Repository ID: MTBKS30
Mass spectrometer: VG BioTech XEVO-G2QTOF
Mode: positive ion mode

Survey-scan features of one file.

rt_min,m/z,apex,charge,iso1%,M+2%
6.40,465.227,2.5e3,-,-,-
6.40,528.300,4.5e2,-,-,-
6.42,466.234,4.6e2,1,25,-
6.43,565.204,4.3e2,-,-,-
6.43,521.188,4.1e2,-,-,-
6.43,674.228,4.6e2,-,-,-
6.47,589.209,1.5e3,-,-,-
6.48,529.190,1.2e3,1,46,-
6.48,425.305,4.1e2,-,-,-
6.49,709.380,7.0e2,1,54,-
6.50,589.213,1.1e3,-,-,-
6.50,158.960,6.2e2,-,-,-
6.58,110.020,4.0e2,-,-,-
6.59,512.209,6.7e2,1,39,-
6.60,549.152,1.9e3,-,-,-
6.60,529.218,6.7e2,-,-,-
6.62,493.187,2.1e4,1,29,-
6.62,527.193,1.8e4,1,30,5
6.62,511.199,3.1e3,-,-,-
6.62,449.197,7.9e2,-,-,-
6.62,333.086,6.0e2,-,-,-
6.62,509.176,5.2e2,-,-,-
6.62,550.162,5.2e2,-,-,-
6.62,326.087,4.5e2,2,35,-
6.63,529.240,4.3e2,-,-,-
6.67,836.418,4.4e2,-,-,-
6.72,112.017,7.0e2,-,-,-
6.75,158.958,5.4e2,-,-,-
6.79,481.221,4.7e2,-,-,-
6.83,565.212,1.3e3,-,-,-
6.83,509.181,7.7e2,-,-,-
6.84,519.206,1.1e3,1,35,-
6.85,509.193,4.2e2,-,-,-
6.85,519.200,1.1e3,-,-,-
6.86,565.205,7.3e2,1,46,16
6.90,630.274,1.2e3,1,28,-
6.90,158.963,4.5e2,-,-,-
6.93,228.196,6.7e2,-,-,-
6.96,158.153,7.1e2,-,-,-
7.01,279.093,4.0e2,-,-,-
7.03,324.216,5.5e2,-,-,-
7.07,329.279,4.7e2,1,31,-
7.26,343.295,9.0e3,1,19,-
7.26,240.232,2.3e3,-,-,-
7.34,158.962,6.3e2,-,-,-
7.43,177.054,5.2e3,1,14,-
7.43,149.023,4.9e3,1,8,-
7.53,90.506,4.1e2,-,-,-
7.56,110.020,4.0e2,-,-,-
7.60,184.983,4.7e2,-,-,-
7.68,1021.386,1.4e3,-,-,-
7.69,511.197,3.5e4,1,30,6
7.69,493.187,1.8e3,1,28,6
7.69,325.089,1.4e3,2,38,-
7.69,549.153,1.4e3,-,-,-
7.69,528.223,1.0e3,-,-,-
7.69,326.089,7.2e2,2,24,-
7.73,304.571,6.0e2,2,42,-
7.73,326.085,5.6e2,-,-,-
7.81,512.206,4.7e2,-,-,-
7.89,184.984,4.4e2,-,-,-
8.08,183.080,1.2e3,-,-,-
8.11,184.986,5.4e2,-,-,-
8.19,139.989,4.1e2,-,-,-
8.29,111.520,4.2e2,-,-,-
8.31,184.986,5.5e2,-,-,-
8.34,371.327,2.3e3,-,-,-
8.37,371.335,9.2e2,-,-,-
8.40,184.982,4.3e2,-,-,-
8.41,158.960,4.3e2,-,-,-
8.48,90.506,4.1e2,-,-,-
8.64,111.520,5.5e2,-,-,-
8.74,90.506,6.1e2,-,-,-
8.87,111.521,4.5e2,-,-,-
8.92,90.506,4.1e2,-,-,-
8.96,139.988,4.9e2,-,-,-
9.30,139.988,4.9e2,-,-,-
9.31,520.341,4.3e2,-,-,-
9.37,139.987,5.5e2,-,-,-
9.44,90.505,5.7e2,-,-,-
9.47,399.358,8.0e2,1,36,-
9.54,90.506,4.7e2,-,-,-
9.73,90.505,5.8e2,-,-,-
9.78,111.521,6.3e2,-,-,-
9.81,163.038,4.2e2,-,-,-
9.83,90.503,5.9e2,-,-,-
10.02,149.022,6.1e2,-,-,-
10.09,149.023,1.1e3,-,-,-
10.20,283.262,5.6e2,-,-,-
10.20,142.123,4.2e2,-,-,-
10.31,90.505,5.6e2,-,-,-
10.33,283.265,5.9e2,-,-,-
10.34,142.123,4.3e2,-,-,-
10.38,283.261,6.9e2,-,-,-
10.43,139.987,6.4e2,-,-,-
10.43,90.508,5.6e2,-,-,-
10.44,173.132,6.1e2,-,-,-
10.54,223.986,4.1e2,-,-,-
10.55,163.040,4.1e2,-,-,-
10.56,283.264,6.8e2,-,-,-
10.56,283.260,4.8e2,-,-,-
10.61,184.985,1.0e3,-,-,-
10.63,111.521,6.5e2,-,-,-
10.66,113.017,4.5e2,-,-,-
10.73,111.020,4.6e3,-,-,-
10.73,112.017,2.1e3,-,-,-
10.76,90.506,6.7e2,-,-,-
10.84,280.265,5.2e2,-,-,-
10.88,731.360,4.4e2,-,-,-
10.88,223.988,4.1e2,-,-,-
10.88,255.233,5.5e2,-,-,-
10.89,153.125,4.7e2,-,-,-
10.90,503.334,4.1e2,-,-,-
10.90,377.325,7.5e2,-,-,-
10.90,459.304,4.4e2,-,-,-
10.91,267.269,5.6e3,-,-,-
10.91,297.244,5.3e2,-,-,-
10.91,415.287,4.8e2,-,-,-
10.92,249.258,7.2e2,1,19,-
10.92,459.314,5.3e2,-,-,-
10.92,421.361,4.5e2,1,28,-
10.92,153.128,4.2e2,-,-,-
10.92,279.233,4.8e2,-,-,-
10.92,591.388,4.4e2,-,-,-
10.92,352.322,4.2e2,-,-,-
10.93,300.291,6.1e2,-,-,-
10.93,371.260,4.0e2,-,-,-
10.94,268.272,1.2e3,-,-,-
10.94,110.020,4.9e2,-,-,-
10.95,503.332,6.0e2,1,42,-
10.95,144.984,4.5e2,-,-,-
10.98,283.264,5.6e3,1,14,-
10.98,281.248,1.3e3,-,-,-
10.98,149.024,8.8e2,-,-,-
10.98,171.149,6.5e2,-,-,-
10.98,355.073,5.6e2,-,-,-
10.98,333.300,4.3e2,-,-,-
10.98,421.354,4.2e2,-,-,-
10.99,415.283,4.1e2,-,-,-
11.01,339.350,6.7e2,-,-,-
11.03,338.341,4.1e3,1,20,-
11.06,256.264,4.3e3,1,14,-
11.06,124.089,4.5e2,-,-,-
11.11,190.957,3.2e3,-,-,-
11.11,188.957,3.1e3,-,-,-
11.11,149.930,2.4e3,-,-,-
11.11,101.071,2.2e3,1,7,-
11.12,282.279,8.5e3,-,-,-
11.14,224.164,2.1e3,-,-,-
11.14,146.980,5.6e2,-,-,-
11.16,202.181,5.6e2,1,19,-
11.17,593.277,2.5e3,1,36,-
11.17,240.159,6.6e2,-,-,-
11.17,592.261,4.0e2,-,-,-
11.19,271.275,3.2e3,1,23,-
11.19,144.982,1.1e3,-,-,-
11.19,235.180,4.2e2,-,-,-
11.19,225.167,4.1e2,-,-,-
11.20,147.931,2.4e3,-,-,-
11.21,153.137,5.5e2,-,-,-
11.22,202.180,7.1e2,-,-,-
11.25,104.106,7.3e2,-,-,-
11.29,338.341,3.5e3,1,21,-
11.29,384.347,1.5e3,1,15,-
11.30,422.301,1.1e3,-,-,-
11.31,240.160,7.4e2,-,-,-
11.33,128.106,1.3e3,-,-,-
11.33,184.134,4.3e2,-,-,-
11.35,104.109,5.2e2,-,-,-
11.41,609.298,5.7e2,-,-,-
11.42,565.146,7.1e2,-,-,-
11.46,310.310,2.9e3,-,-,-
11.46,281.295,2.3e3,1,23,-
11.46,240.156,4.7e2,-,-,-
11.46,284.300,4.5e2,-,-,-
11.48,391.284,3.0e3,-,-,-
11.48,284.294,1.0e3,1,19,-
11.51,429.240,2.7e3,1,27,-
11.51,897.593,1.4e3,-,-,-
11.51,941.615,1.0e3,1,62,-
11.51,149.023,9.9e2,-,-,-
11.51,512.305,5.8e2,-,-,-
11.53,986.651,4.2e2,1,43,-
11.53,985.659,4.1e2,-,-,-
11.54,765.511,1.4e3,-,-,-
11.54,853.568,9.2e2,1,50,29
11.54,490.295,4.0e2,-,-,-
11.55,677.461,1.3e3,1,36,13
11.55,721.487,1.2e3,1,39,-
11.55,490.289,5.0e2,-,-,-
11.56,633.434,1.2e3,1,44,-
11.56,853.552,7.5e2,1,47,-
11.57,765.530,7.8e2,-,-,-
11.57,809.539,7.3e2,1,55,-
11.58,589.400,1.0e3,1,30,-
11.58,501.357,9.1e2,-,-,-
11.58,897.581,7.3e2,-,-,-
11.60,589.408,9.2e2,1,34,-
11.60,413.299,5.0e2,-,-,-
11.60,568.479,4.1e2,-,-,-
11.60,545.383,9.9e2,-,-,-
11.60,457.328,8.7e2,-,-,-
11.61,130.159,5.2e2,-,-,-
11.65,565.148,5.6e2,-,-,-
11.66,85.076,1.1e3,-,-,-
11.67,289.141,5.1e2,-,-,-
11.68,124.086,5.5e2,-,-,-
11.69,349.176,5.3e2,-,-,-
11.72,419.318,5.5e2,-,-,-
11.74,457.273,6.8e2,1,44,-
11.75,351.187,4.0e2,-,-,-
11.79,171.146,4.5e2,-,-,-
11.79,637.412,4.1e2,1,40,-
11.80,153.138,5.0e2,-,-,-
11.80,245.115,8.4e2,-,-,-
11.80,349.173,4.0e2,-,-,-
11.82,102.127,7.8e2,-,-,-
11.83,349.180,4.0e2,-,-,-
11.87,321.315,6.1e2,-,-,-
11.88,338.341,2.3e4,1,25,3
11.93,171.147,4.4e2,-,-,-
11.93,526.818,4.2e2,-,-,-
11.93,793.547,6.3e2,-,-,-
11.93,548.329,5.0e2,1,27,-
11.93,925.619,4.9e2,-,-,-
11.94,245.114,6.5e2,-,-,-
11.94,969.640,4.8e2,1,63,-
11.95,526.319,6.8e2,-,-,-
11.96,504.306,7.3e2,-,-,-
11.96,881.589,6.2e2,1,55,-
11.97,837.568,7.7e2,-,-,-
11.98,338.339,7.5e2,-,-,-
11.98,365.169,4.3e2,-,-,-
11.99,749.522,6.4e2,-,-,-
11.99,335.196,4.9e2,-,-,-
12.00,881.599,4.8e2,-,-,-
12.00,573.415,4.0e2,1,46,-
12.02,705.498,5.1e2,-,-,-
12.02,289.142,5.0e2,-,-,-
12.02,749.511,4.3e2,-,-,-
12.04,171.149,6.2e2,-,-,-
12.08,245.118,7.0e2,-,-,-
12.09,465.335,2.0e3,1,31,-
12.09,427.384,6.2e2,-,-,-
12.10,427.375,6.7e2,-,-,-
12.11,124.087,5.2e2,-,-,-
12.11,202.180,4.0e2,-,-,-
12.13,245.115,7.5e2,-,-,-
12.14,351.197,4.6e2,-,-,-
12.15,130.158,4.2e2,-,-,-
12.20,349.180,5.8e2,-,-,-
12.25,351.193,4.3e2,-,-,-
12.25,335.200,4.0e2,-,-,-
12.26,289.141,5.1e2,-,-,-
12.29,234.963,5.3e2,-,-,-
12.35,104.107,4.6e2,-,-,-
12.42,557.097,1.4e3,1,49,29
12.45,536.166,4.0e2,1,46,44
12.46,102.126,6.4e2,-,-,-
12.50,335.196,5.6e2,1,16,-
12.52,171.151,5.2e2,-,-,-
12.52,236.964,4.2e2,-,-,-
12.53,289.145,6.6e2,-,-,-
12.54,289.140,4.1e2,-,-,-
12.57,144.982,1.5e3,-,-,-
12.57,202.178,4.0e2,-,-,-
12.58,146.980,7.7e2,-,-,-
12.58,153.138,7.1e2,-,-,-
12.59,102.128,1.1e3,-,-,-
12.59,130.159,5.3e2,1,17,-
12.59,171.149,4.7e2,-,-,-
12.59,234.964,4.1e2,-,-,-
12.60,349.178,6.1e2,-,-,-
12.60,202.180,5.7e2,-,-,-
12.60,254.155,4.1e2,-,-,-
12.63,224.164,1.2e3,1,21,-
12.63,351.194,4.3e2,-,-,-
12.64,104.107,7.5e2,-,-,-
12.64,112.086,5.9e2,-,-,-
12.64,289.141,4.5e2,-,-,-
12.65,85.076,1.2e3,-,-,-
12.66,245.114,6.0e2,-,-,-
12.67,236.962,4.6e2,-,-,-
12.71,128.107,1.4e3,1,12,-
12.71,124.087,7.0e2,-,-,-
12.77,142.122,3.7e3,-,-,-
12.78,184.985,4.6e4,-,-,-
12.78,186.980,1.9e4,-,-,-
12.78,140.995,1.2e4,-,-,-
12.78,143.958,5.3e3,-,-,-
12.78,223.988,4.4e3,-,-,-
12.78,176.091,3.0e3,-,-,-
12.78,182.961,2.4e3,-,-,-
12.78,145.954,1.6e3,-,-,-
12.78,190.977,6.8e2,-,-,-
12.80,111.020,3.4e4,-,-,-
12.80,112.018,1.4e4,-,-,-
12.80,139.988,1.1e4,-,-,-
12.80,90.506,5.8e3,-,-,-
12.80,141.983,3.8e3,-,-,-
12.80,111.521,3.5e3,-,-,-
12.80,182.984,1.8e3,-,-,-
12.80,131.533,1.1e3,-,-,-
12.80,141.958,1.1e3,-,-,-
12.80,195.993,1.0e3,-,-,-
12.80,181.989,9.0e2,-,-,-
12.80,163.037,7.8e2,-,-,-
12.80,109.521,5.7e2,-,-,-
12.80,89.507,5.6e2,-,-,-
12.80,449.109,5.5e2,-,-,-
12.80,132.531,4.4e2,-,-,-
12.80,153.962,4.1e2,-,-,-
12.82,156.991,1.5e3,-,-,-
12.82,115.964,5.8e2,-,-,-
12.82,201.974,5.3e2,-,-,-
12.82,158.986,5.2e2,-,-,-
12.82,167.013,4.5e2,-,-,-
12.82,102.034,4.4e2,-,-,-
12.87,126.972,9.9e2,-,-,-
12.87,178.989,6.4e2,-,-,-
12.87,167.998,6.1e2,-,-,-
12.87,165.983,4.8e2,-,-,-
12.88,149.989,5.9e2,-,-,-
12.93,241.884,1.5e3,-,-,-
12.93,254.915,8.2e2,-,-,-
12.93,126.969,6.0e2,-,-,-
12.94,282.911,1.2e3,-,-,-
12.95,144.983,4.4e2,1,12,34
12.97,195.992,4.9e2,-,-,-
12.98,154.990,1.5e3,1,10,12
12.98,110.019,3.5e3,-,-,-
12.98,169.976,7.3e2,-,-,-
13.00,186.982,4.1e2,-,-,-
13.02,89.506,1.2e3,-,-,-
13.02,110.520,5.2e2,-,-,-
13.02,169.980,4.6e2,-,-,-
13.06,182.984,3.3e3,1,9,24
13.06,171.993,8.8e2,-,-,-
13.06,199.989,4.5e2,-,-,-
13.09,113.963,1.5e3,1,11,-
13.12,128.950,9.6e2,-,-,-
13.13,202.949,5.7e2,-,-,-
13.20,130.966,2.4e3,-,-,-
13.22,158.961,4.8e3,-,-,-
13.23,186.956,1.4e3,-,-,-
13.28,156.965,4.0e2,-,-,-
13.33,159.965,5.2e2,-,-,-
13.41,171.993,4.7e2,-,-,-
13.42,97.968,4.9e2,-,-,-
13.45,143.959,4.4e2,-,-,-
13.48,184.983,5.3e2,-,-,-
13.50,159.968,6.8e2,-,-,-
13.52,142.959,4.7e2,-,-,-
13.53,142.963,5.5e2,-,-,-
13.59,143.958,4.5e2,-,-,-
13.77,118.942,1.3e3,-,-,-
13.79,146.936,4.6e2,-,-,-
13.85,139.964,4.7e2,-,-,-
13.86,97.968,4.2e2,-,-,-
13.96,146.937,4.5e2,-,-,-
14.06,159.966,6.0e2,-,-,-
14.06,186.953,4.3e2,-,-,-
14.09,142.959,4.2e2,-,-,-
14.10,128.951,6.1e2,-,-,-
14.11,130.963,6.0e2,-,-,-
14.15,139.964,4.1e2,-,-,-
14.22,159.971,4.4e2,-,-,-
14.25,182.985,6.1e2,-,-,-
14.30,159.967,5.3e2,-,-,-
14.38,145.929,4.2e2,-,-,-
14.38,163.940,5.9e2,-,-,-
14.43,163.939,6.6e2,-,-,-
14.56,143.958,4.4e2,-,-,-
14.74,159.968,4.8e2,-,-,-
14.75,163.939,5.4e2,-,-,-
14.75,163.942,4.6e2,-,-,-
14.84,159.968,3.9e2,-,-,-
